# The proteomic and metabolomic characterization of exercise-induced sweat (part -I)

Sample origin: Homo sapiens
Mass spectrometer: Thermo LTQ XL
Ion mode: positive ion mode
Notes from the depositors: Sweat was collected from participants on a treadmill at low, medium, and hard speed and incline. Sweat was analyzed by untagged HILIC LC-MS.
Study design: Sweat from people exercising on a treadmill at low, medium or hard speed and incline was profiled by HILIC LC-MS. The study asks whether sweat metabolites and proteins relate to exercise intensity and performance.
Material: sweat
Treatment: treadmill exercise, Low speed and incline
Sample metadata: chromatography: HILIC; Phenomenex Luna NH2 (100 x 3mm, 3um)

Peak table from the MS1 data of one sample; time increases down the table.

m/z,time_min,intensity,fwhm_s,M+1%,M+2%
75.100,2.47,7.4e4,1,-,-
195.123,2.50,1.3e5,13,-,-
124.087,2.50,1.1e5,2,-,-
86.096,2.50,8.6e4,3,-,-
72.081,2.52,8.9e4,2,-,-
217.104,2.54,1.1e5,2,-,-
86.096,2.55,8.7e4,1,-,-
124.087,2.58,1.2e5,2,-,-
61.039,2.59,1.1e5,1,-,-
409.152,2.60,8.9e4,1,-,-
124.087,2.62,1.1e5,3,-,-
75.100,2.63,1.0e5,1,-,-
90.055,2.66,1.0e5,2,-,-
61.039,2.67,1.1e5,3,-,-
86.096,2.67,1.1e5,4,-,-
124.087,2.70,1.3e5,5,-,-
195.123,2.71,1.2e5,3,-,-
217.105,2.77,1.2e5,2,-,-
61.039,2.81,9.4e4,2,-,-
90.055,2.83,1.2e5,2,-,-
120.080,2.84,1.3e5,3,-,-
74.060,2.86,1.2e5,1,-,-
61.039,2.91,8.1e4,2,-,-
90.055,2.91,1.1e5,5,-,-
74.060,2.96,1.3e5,4,-,-
195.121,3.00,1.2e5,1,-,-
87.091,3.03,1.1e5,2,-,-
90.054,3.09,1.2e5,2,-,-
61.039,3.14,1.0e5,3,-,-
87.091,3.18,1.2e5,8,-,-
124.086,3.19,1.2e5,5,-,-
124.087,3.23,1.0e5,2,-,-
87.091,3.25,1.1e5,3,-,-
186.859,3.25,1.2e5,3,-,-
409.155,3.30,1.1e5,2,-,-
90.055,3.32,9.3e4,3,-,-
124.086,3.33,8.6e4,4,-,-
427.161,3.34,1.1e5,2,-,-
90.055,3.36,7.3e4,1,-,-
74.060,3.38,1.1e5,3,-,-
74.060,3.44,9.1e4,1,-,-
61.039,3.44,1.1e5,1,-,-
83.060,3.45,6.2e4,1,-,-
124.086,3.45,1.0e5,2,-,-
195.123,3.47,1.0e5,1,-,-
90.055,3.47,9.4e4,3,-,-
124.087,3.49,1.1e5,2,-,-
195.122,3.50,1.2e5,1,-,-
84.911,3.51,8.9e4,1,-,-
87.091,3.52,1.2e5,4,-,-
409.152,3.52,1.1e5,3,-,-
125.938,3.58,1.2e5,3,-,-
87.092,3.59,1.2e5,5,-,-
92.110,3.60,1.1e5,3,-,-
86.096,3.61,1.0e5,1,-,-
90.055,3.62,9.1e4,1,-,-
176.113,3.70,1.1e5,4,-,-
86.096,3.73,1.2e5,5,-,-
74.060,3.75,1.2e5,16,-,-
90.055,3.81,1.1e5,1,-,-
86.096,3.81,1.1e5,4,-,-
80.986,3.83,1.0e5,4,-,-
105.042,3.86,1.1e5,2,-,-
90.054,3.88,1.1e5,1,-,-
79.982,3.92,9.5e4,1,-,-
124.087,3.93,1.2e5,2,-,-
74.060,4.02,7.3e4,1,-,-
90.055,4.02,9.0e4,2,-,-
90.055,4.06,9.1e4,1,-,-
124.086,4.08,9.5e4,1,-,-
72.081,4.11,1.1e5,6,-,-
74.060,4.18,1.1e5,2,-,-
90.055,4.21,1.2e5,3,-,-
72.081,4.23,1.1e5,2,-,-
90.055,4.26,1.2e5,2,-,-
72.080,4.26,1.0e5,1,-,-
83.060,4.28,9.1e4,3,-,-
72.081,4.29,8.9e4,1,-,-
124.086,4.29,1.2e5,5,-,-
186.875,4.33,1.3e5,2,-,-
90.055,4.34,1.2e5,2,-,-
74.060,4.35,1.1e5,2,-,-
72.081,4.37,9.1e4,2,-,-
105.042,4.37,1.1e5,2,-,-
73.076,4.38,1.2e5,1,-,-
90.055,4.43,1.1e5,4,-,-
124.087,4.43,1.2e5,9,-,-
73.076,4.44,1.1e5,2,-,-
86.096,4.45,9.2e4,4,-,-
74.060,4.48,1.2e5,2,-,-
233.078,4.49,1.2e5,2,-,-
87.091,4.49,8.2e4,1,-,-
72.081,4.52,1.1e5,7,-,-
86.096,4.52,1.0e5,2,-,-
74.060,4.53,1.1e5,2,-,-
186.885,4.54,1.1e5,1,-,-
86.096,4.57,8.5e4,2,-,-
124.087,4.62,1.2e5,1,-,-
72.081,4.64,1.1e5,5,-,-
124.087,4.66,1.2e5,2,-,-
74.060,4.83,1.1e5,3,-,-
115.086,4.89,1.2e5,4,-,-
72.081,4.91,8.6e4,3,-,-
86.096,4.98,1.2e5,2,-,-
294.937,4.99,1.2e5,2,-,-
115.086,5.05,1.1e5,6,-,-
186.857,5.06,1.2e5,1,-,-
86.096,5.12,8.7e4,1,-,-
75.100,5.16,8.6e4,3,-,-
72.081,5.22,1.0e5,4,-,-
122.084,5.23,9.9e4,2,-,-
75.100,5.28,8.7e4,2,-,-
86.096,5.32,1.2e5,1,-,-
65.019,5.32,1.0e5,7,-,-
75.100,5.33,1.1e5,3,-,-
124.087,5.39,1.2e5,3,-,-
125.076,5.43,1.0e5,2,-,-
65.019,5.46,1.2e5,3,-,-
122.084,5.47,1.1e5,2,-,-
73.076,5.48,1.0e5,2,-,-
90.091,5.51,9.6e4,3,-,-
75.100,5.51,9.2e4,2,-,-
124.087,5.52,1.2e5,2,-,-
124.100,5.54,1.2e5,5,-,-
120.065,5.54,1.2e5,3,-,-
81.988,5.56,1.1e5,5,-,-
72.081,5.57,1.3e5,5,-,-
75.100,5.63,1.0e5,1,-,-
73.076,5.65,1.0e5,1,-,-
75.100,5.65,9.1e4,1,-,-
72.080,5.69,1.2e5,6,-,-
81.988,5.79,1.3e5,10,-,-
186.866,5.81,1.3e5,1,-,-
75.100,5.83,1.0e5,3,-,-
72.081,5.87,1.2e5,5,-,-
124.100,5.87,9.6e4,2,-,-
90.091,5.88,1.0e5,3,-,-
73.076,5.89,8.8e4,2,-,-
86.096,5.90,8.2e4,1,-,-
90.091,5.93,1.3e5,1,-,-
72.081,5.94,1.2e5,1,-,-
73.076,6.04,8.6e4,2,-,-
72.081,6.10,1.2e5,4,-,-
76.039,6.19,9.9e4,2,-,-
83.060,6.24,1.1e5,1,-,-
72.080,6.25,1.2e5,1,-,-
86.096,6.32,1.2e5,6,-,-
70.065,6.32,1.2e5,2,-,-
72.080,6.34,1.2e5,4,-,-
60.080,6.46,9.6e4,1,-,-
86.096,6.71,1.2e5,1,-,-
73.076,6.90,1.2e5,3,-,-
124.086,6.91,1.1e5,1,-,-
72.081,6.94,1.3e5,5,-,-
139.119,7.09,1.3e5,3,-,-
73.076,7.16,9.5e4,2,-,-
73.076,7.21,1.1e5,1,-,-
72.080,7.31,1.2e5,1,-,-
86.096,7.35,1.2e5,2,-,-
124.087,7.42,1.2e5,1,-,-
72.081,7.99,1.2e5,2,-,-
124.087,8.02,1.3e5,3,-,-
86.096,8.03,1.2e5,1,-,-
72.081,8.22,1.1e5,4,-,-
90.091,8.34,1.2e5,4,-,-
139.119,8.49,1.2e5,2,-,-
86.096,8.69,1.2e5,1,-,-
73.076,8.86,1.2e5,1,-,-
124.087,9.00,1.2e5,2,-,-
73.076,9.04,1.1e5,2,-,-
139.119,9.15,1.2e5,1,-,-
90.092,9.58,1.1e5,2,-,-
73.076,9.68,1.2e5,1,-,-
83.060,10.56,1.2e5,1,-,-
70.065,11.31,1.2e5,2,-,-
83.060,11.38,1.2e5,2,-,-
90.091,12.77,1.2e5,2,-,-
124.086,12.80,1.0e5,2,-,-
102.128,12.81,1.1e5,1,-,-
84.080,12.93,1.1e5,1,-,-
87.091,12.96,1.3e5,1,-,-
79.989,12.99,1.0e5,1,-,-
73.076,13.00,1.2e5,1,-,-
87.091,13.17,1.2e5,2,-,-
86.096,13.24,1.2e5,1,-,-
72.081,13.28,1.1e5,2,-,-
139.118,13.41,1.1e5,2,-,-
72.081,13.46,1.0e5,2,-,-
87.091,13.50,1.2e5,3,-,-
73.075,13.50,1.1e5,1,-,-
86.096,13.62,1.2e5,5,-,-
73.076,13.67,1.2e5,2,-,-
70.065,13.67,1.2e5,2,-,-
90.091,13.70,1.1e5,2,-,-
86.096,13.70,1.2e5,3,-,-
90.092,13.78,1.1e5,2,-,-
139.119,13.79,9.1e4,1,-,-
70.065,13.80,1.2e5,2,-,-
87.091,13.96,9.6e4,3,-,-
70.065,14.01,1.1e5,2,-,-
75.100,14.06,1.2e5,4,-,-
75.100,14.13,1.2e5,7,-,-
87.091,14.16,1.1e5,2,-,-
70.065,14.16,1.3e5,6,-,-
105.042,14.17,1.1e5,2,-,-
73.076,14.28,1.1e5,2,-,-
195.122,14.31,1.1e5,3,-,-
73.076,14.36,9.0e4,6,-,-
70.065,14.37,1.2e5,1,-,-
83.060,14.53,9.3e4,1,-,-
195.122,14.57,1.2e5,2,-,-
105.042,14.57,1.0e5,3,-,-
73.076,14.58,1.2e5,1,-,-
75.100,14.60,1.1e5,2,-,-
83.060,14.65,1.2e5,1,-,-
70.065,14.66,1.1e5,5,-,-
75.100,14.68,1.1e5,4,-,-
105.042,14.71,1.0e5,1,-,-
90.092,14.76,9.9e4,2,-,-
195.122,14.77,1.1e5,2,-,-
105.042,14.78,1.1e5,2,-,-
70.065,14.81,9.7e4,1,-,-
186.896,14.81,1.1e5,1,-,-
86.096,14.83,8.9e4,1,-,-
86.096,14.88,1.1e5,3,-,-
217.104,14.90,1.1e5,1,-,-
86.096,14.92,1.1e5,1,-,-
217.104,15.00,1.0e5,2,-,-
83.060,15.09,1.2e5,3,-,-
186.908,15.09,8.2e4,1,-,-
195.122,15.15,1.1e5,2,-,-
75.100,15.16,9.0e4,2,-,-
217.104,15.35,1.1e5,3,-,-
186.878,15.36,1.1e5,2,-,-
139.118,15.37,1.2e5,1,-,-
186.858,15.37,1.1e5,2,-,-
86.096,15.39,1.2e5,3,-,-
86.096,15.44,1.2e5,9,-,-
195.123,15.44,1.0e5,1,-,-
74.060,15.47,1.2e5,7,-,-
83.060,15.50,1.2e5,3,-,-
70.065,15.55,8.9e4,1,-,-
139.119,15.57,9.9e4,1,-,-
83.060,15.62,1.2e5,2,-,-
74.060,15.63,1.0e5,1,-,-
86.096,15.64,1.2e5,10,-,-
70.065,15.68,1.0e5,1,-,-
83.060,15.69,1.1e5,3,-,-
72.080,15.76,1.1e5,4,-,-
86.096,15.80,9.0e4,4,-,-
70.065,15.85,9.6e4,2,-,-
139.118,15.85,1.2e5,1,-,-
195.123,15.87,1.2e5,1,-,-
195.123,15.91,1.2e5,1,-,-
74.060,15.94,1.1e5,7,-,-
73.076,15.94,9.6e4,3,-,-
186.880,15.97,1.2e5,2,-,-
70.065,15.99,7.8e4,4,-,-
86.096,16.04,1.1e5,1,-,-
70.065,16.05,9.8e4,2,-,-
195.124,16.10,8.4e4,1,-,-
70.065,16.15,1.0e5,2,-,-
86.096,16.19,1.2e5,8,-,-
87.091,16.20,1.1e5,1,-,-
86.096,16.26,1.1e5,3,-,-
186.864,16.30,1.1e5,1,-,-
86.096,16.33,1.3e5,6,-,-
75.100,16.40,8.3e4,1,-,-
74.060,16.41,1.1e5,2,-,-
83.060,16.46,9.5e4,2,-,-
87.091,16.50,8.6e4,2,-,-
73.076,16.51,8.2e4,1,-,-
83.060,16.51,9.6e4,3,-,-
186.861,16.57,1.3e5,1,-,-
87.092,16.57,1.0e5,2,-,-
186.891,16.64,1.1e5,1,-,-
186.895,16.70,1.2e5,1,-,-
75.100,16.71,6.9e4,1,-,-
86.096,16.74,1.1e5,1,-,-
73.076,16.77,1.1e5,2,-,-
74.060,16.78,1.2e5,2,-,-
74.060,16.84,9.7e4,1,-,-
124.087,16.86,1.0e5,3,-,-
186.861,16.88,1.2e5,2,-,-
195.123,16.88,1.0e5,3,-,-
83.060,17.01,1.2e5,2,-,-
86.096,17.12,1.2e5,3,-,-
73.076,17.13,1.3e5,2,-,-
83.060,17.13,7.8e4,1,-,-
70.065,17.14,1.1e5,2,-,-
74.060,17.16,1.2e5,1,-,-
74.060,17.20,9.5e4,5,-,-
87.092,17.23,8.4e4,2,-,-
86.096,17.25,9.6e4,2,-,-
86.096,17.30,1.1e5,2,-,-
83.060,17.31,7.8e4,2,-,-
74.060,17.31,9.8e4,2,-,-
87.091,17.34,7.9e4,1,-,-
72.081,17.34,9.8e4,5,-,-
73.076,17.37,8.6e4,2,-,-
186.867,17.40,1.3e5,2,-,-
86.096,17.43,1.2e5,5,-,-
87.091,17.48,1.1e5,2,-,-
186.861,17.49,1.2e5,2,-,-
73.076,17.57,8.8e4,2,-,-
86.096,17.59,1.3e5,2,-,-
72.080,17.60,1.1e5,2,-,-
83.060,17.61,1.1e5,1,-,-
87.091,17.63,1.2e5,4,-,-
73.076,17.63,9.5e4,2,-,-
83.060,17.74,8.5e4,1,-,-
90.055,17.75,1.2e5,2,-,-
86.096,17.76,9.9e4,1,-,-
186.887,17.79,1.2e5,2,-,-
124.087,17.80,1.2e5,2,-,-
116.070,17.86,1.3e5,1,-,-
70.065,17.96,7.5e4,1,-,-
86.096,18.05,1.2e5,3,-,-
73.076,18.07,1.1e5,4,-,-
72.081,18.10,7.6e4,1,-,-
70.065,18.11,7.8e4,3,-,-
116.070,18.13,1.2e5,3,-,-
195.123,18.18,1.0e5,1,-,-
186.880,18.18,1.2e5,1,-,-
86.096,18.18,9.6e4,4,-,-
87.091,18.23,9.7e4,2,-,-
86.096,18.23,1.1e5,6,-,-
195.123,18.25,9.0e4,1,-,-
74.060,18.25,1.1e5,4,-,-
73.076,18.32,9.6e4,2,-,-
124.087,18.33,1.1e5,4,-,-
86.096,18.36,8.8e4,2,-,-
87.091,18.43,1.1e5,2,-,-
74.060,18.49,1.3e5,6,-,-
90.055,18.57,1.1e5,1,-,-
86.096,18.58,1.0e5,1,-,-
186.869,18.59,1.2e5,3,-,-
86.096,18.61,1.1e5,2,-,-
87.091,18.62,1.2e5,10,-,-
74.060,18.64,1.2e5,5,-,-
73.076,18.65,1.2e5,1,-,-
186.866,18.67,1.2e5,1,-,-
86.096,18.82,8.8e4,1,-,-
87.091,18.83,1.2e5,6,-,-
90.055,18.91,1.2e5,3,-,-
195.123,19.04,1.1e5,1,-,-
74.060,19.06,1.0e5,3,-,-
139.118,19.06,8.7e4,2,-,-
86.096,19.11,1.1e5,2,-,-
74.060,19.17,1.2e5,4,-,-
86.096,19.22,1.0e5,4,-,-
186.891,19.27,1.3e5,2,-,-
74.060,19.29,1.2e5,5,-,-
86.096,19.33,1.1e5,3,-,-
73.076,19.43,1.2e5,1,-,-
86.096,19.43,1.1e5,1,-,-
73.076,19.54,1.1e5,3,-,-
86.096,19.57,1.1e5,5,-,-
87.092,19.61,1.1e5,3,-,-
73.076,19.62,1.1e5,1,-,-
73.076,19.64,9.7e4,2,-,-
86.096,19.65,1.1e5,2,-,-
87.091,19.75,9.3e4,2,-,-
90.055,19.78,1.2e5,5,-,-
83.060,19.83,9.4e4,2,-,-
86.096,19.85,9.2e4,1,-,-
74.060,19.88,1.1e5,10,-,-
195.123,19.90,1.0e5,2,-,-
186.878,19.91,1.3e5,3,-,-
195.123,19.95,9.2e4,2,-,-
87.091,20.06,1.2e5,2,-,-
90.055,20.06,1.1e5,6,-,-
86.096,20.12,1.0e5,2,-,-
124.087,20.13,1.2e5,2,-,-
90.055,20.19,1.2e5,2,-,-
72.080,20.26,9.6e4,2,-,-
73.076,20.31,1.1e5,4,-,-
72.080,20.35,7.7e4,1,-,-
87.091,20.39,1.2e5,1,-,-
86.096,20.39,1.1e5,2,-,-
195.124,20.40,9.6e4,2,-,-
87.092,20.44,1.1e5,3,-,-
86.096,20.46,1.0e5,2,-,-
87.091,20.48,1.0e5,1,-,-
87.092,20.52,1.2e5,1,-,-
86.096,20.55,1.1e5,3,-,-
90.055,20.57,1.2e5,7,-,-
86.096,20.60,9.5e4,1,-,-
86.096,20.67,9.5e4,3,-,-
73.076,20.71,1.1e5,2,-,-
90.055,20.73,1.2e5,7,-,-
87.091,20.75,1.2e5,7,-,-
73.076,20.76,1.2e5,2,-,-
74.060,20.78,1.2e5,5,-,-
83.060,20.81,1.0e5,2,-,-
90.055,20.83,1.2e5,2,-,-
73.076,20.84,8.2e4,2,-,-
195.123,20.87,9.2e4,2,-,-
87.091,20.88,1.1e5,1,-,-
90.055,20.89,1.2e5,2,-,-
